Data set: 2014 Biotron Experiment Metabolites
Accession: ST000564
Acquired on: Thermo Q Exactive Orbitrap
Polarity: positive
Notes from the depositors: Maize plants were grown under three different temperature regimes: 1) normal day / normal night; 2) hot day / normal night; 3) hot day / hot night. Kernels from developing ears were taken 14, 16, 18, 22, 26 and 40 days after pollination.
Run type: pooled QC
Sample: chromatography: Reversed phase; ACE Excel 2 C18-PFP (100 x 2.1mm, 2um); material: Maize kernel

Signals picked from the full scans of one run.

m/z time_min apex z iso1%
293.211 13.68 7.6e4 - -
337.105 13.69 6.3e5 1 21
149.060 13.69 2.1e5 1 10
315.123 13.69 8.0e4 - -
313.236 13.70 2.6e5 - -
81.521 13.71 6.0e5 - -
111.541 13.71 1.8e5 - -
308.280 13.71 1.4e5 - -
291.253 13.71 1.1e5 - -
292.225 13.71 9.2e4 - -
279.232 13.72 1.3e5 - -
307.224 13.72 9.1e4 - -
89.507 13.74 2.1e5 - -
421.233 13.74 1.1e6 1 19
457.304 13.75 3.7e5 1 20
444.309 13.75 1.2e5 1 25
499.314 13.75 1.4e5 1 36
480.308 13.76 9.6e4 1 23
90.507 13.76 7.9e4 - -
81.521 13.79 5.3e5 - -
269.209 13.79 2.6e5 1 18
247.227 13.79 2.6e5 1 17
170.096 13.81 1.4e5 - -
110.522 13.81 2.4e5 - -
89.507 13.82 2.1e5 - -
81.521 13.84 4.8e5 - -
288.160 13.84 1.7e5 - -
316.284 13.84 1.2e5 1 22
518.322 13.84 8.7e5 1 28
341.316 13.85 9.3e4 - -
539.319 13.85 8.1e4 - -
354.311 13.86 5.2e5 1 22
271.227 13.87 1.7e5 - -
334.215 13.87 9.2e4 - -
132.035 13.87 7.7e4 - -
335.219 13.88 1.4e5 - -
81.521 13.89 4.2e5 - -
83.041 13.89 1.8e5 - -
83.071 13.89 1.1e5 - -
89.507 13.90 2.2e5 - -
